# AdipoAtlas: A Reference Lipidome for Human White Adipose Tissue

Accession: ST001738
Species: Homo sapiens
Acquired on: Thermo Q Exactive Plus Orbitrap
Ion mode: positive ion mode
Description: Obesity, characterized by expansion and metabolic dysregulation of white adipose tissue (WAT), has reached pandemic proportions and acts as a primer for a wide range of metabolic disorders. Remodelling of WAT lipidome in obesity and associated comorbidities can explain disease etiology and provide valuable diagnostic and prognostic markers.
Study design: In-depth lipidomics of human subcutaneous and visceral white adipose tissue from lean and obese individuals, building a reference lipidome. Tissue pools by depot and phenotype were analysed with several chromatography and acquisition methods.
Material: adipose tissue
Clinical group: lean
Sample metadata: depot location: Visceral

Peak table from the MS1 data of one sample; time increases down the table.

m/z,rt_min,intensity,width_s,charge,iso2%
262.165,1.35,2.6e5,6,-,-
540.876,1.36,5.2e5,16,-,-
403.796,1.36,3.8e5,9,-,-
175.098,1.36,2.5e5,8,-,-
165.114,1.37,1.3e6,6,-,-
416.228,1.37,1.1e6,8,-,-
190.109,1.37,6.9e5,6,-,-
511.372,1.37,4.3e5,12,-,-
229.144,1.37,4.0e5,11,-,-
344.241,1.37,3.3e5,6,-,-
158.093,1.37,2.6e5,9,-,-
986.721,1.38,2.2e6,12,-,-
274.274,1.38,1.5e6,11,1,-
948.742,1.38,8.5e5,12,1,-
736.513,1.38,8.4e5,26,-,-
806.584,1.38,7.4e5,10,1,-
921.714,1.38,7.0e5,13,-,-
958.690,1.38,5.4e5,12,1,-
483.879,1.38,5.0e5,12,-,-
338.217,1.38,3.5e5,6,-,-
527.297,1.38,2.5e5,14,-,-
243.120,1.38,2.3e5,6,-,-
208.100,1.39,9.3e5,13,1,-
176.093,1.39,6.2e5,10,-,-
385.207,1.39,4.0e5,21,-,-
878.605,1.40,1.3e6,12,1,-
449.323,1.40,9.7e5,12,-,-
213.112,1.40,6.4e5,7,-,-
230.175,1.40,5.8e5,6,-,-
945.714,1.40,5.4e5,12,-,-
247.154,1.40,4.9e5,6,-,-
609.407,1.40,4.2e5,14,-,-
793.557,1.40,3.2e5,15,-,-
388.266,1.40,3.1e5,10,-,-
676.375,1.40,3.0e5,14,-,-
442.333,1.40,2.6e5,17,-,-
412.309,1.40,2.8e6,13,2,-
946.726,1.40,1.7e6,12,1,-
526.861,1.40,1.3e6,14,-,-
920.711,1.40,1.2e6,14,-,-
918.695,1.40,1.2e6,13,-,-
722.497,1.40,1.1e6,29,-,-
441.832,1.40,1.0e6,13,-,-
405.301,1.40,8.8e5,13,2,-
483.377,1.40,7.9e5,12,-,-
212.165,1.40,5.8e5,8,-,-
553.382,1.40,5.5e5,13,-,-
280.176,1.40,4.1e5,8,-,-
439.806,1.40,3.3e5,9,-,-
245.138,1.40,3.3e5,6,-,-
898.610,1.40,3.1e5,9,1,-
459.325,1.41,3.5e5,3,-,-
280.186,1.41,3.3e5,6,-,-
247.210,1.41,2.7e5,18,-,-
347.205,1.41,2.6e5,6,-,-
540.375,1.42,9.2e5,17,-,-
434.304,1.42,3.3e5,16,2,-
215.089,1.42,3.1e5,10,-,-
315.615,1.42,2.6e5,7,-,-
526.359,1.43,1.8e6,17,1,-
722.999,1.43,1.0e6,22,-,-
919.698,1.43,8.2e5,12,-,-
498.364,1.43,6.3e5,13,2,-
482.369,1.43,5.7e5,12,2,-
1006.652,1.43,5.4e5,15,-,-
416.286,1.43,5.2e5,11,-,-
937.709,1.43,5.1e5,15,1,-
413.312,1.43,3.8e5,12,-,-
785.549,1.43,3.6e5,11,1,-
437.363,1.43,3.3e5,7,-,-
419.775,1.43,3.3e5,8,-,-
922.717,1.43,2.8e5,11,-,-
326.306,1.43,2.6e5,10,-,-
371.228,1.44,2.6e6,12,1,-
246.207,1.44,1.6e6,35,-,-
962.721,1.44,1.2e6,13,1,-
526.293,1.44,8.9e5,15,-,-
469.361,1.44,6.5e5,11,2,-
458.322,1.45,2.0e6,12,2,-
323.181,1.45,1.0e6,13,1,-
964.737,1.45,9.8e5,14,1,-
205.091,1.45,6.5e5,11,-,-
934.690,1.45,4.7e5,14,1,-
960.705,1.45,4.6e5,10,1,-
499.275,1.45,3.2e5,20,-,-
455.345,1.45,3.0e5,10,-,-
394.518,1.45,2.6e5,7,-,-
511.874,1.45,2.3e5,13,2,-
794.570,1.46,1.1e6,15,1,-
409.184,1.46,8.6e5,12,-,-
936.706,1.46,8.4e5,14,-,-
448.337,1.46,7.9e5,15,-,-
792.554,1.46,5.7e5,16,-,-
190.109,1.46,5.4e5,5,-,-
544.304,1.46,3.7e5,15,-,-
450.797,1.46,2.5e5,12,-,-
484.348,1.46,1.6e6,14,2,-
477.322,1.46,5.1e5,25,-,-
215.089,1.46,3.3e5,3,-,-
183.138,1.47,7.8e5,7,-,-
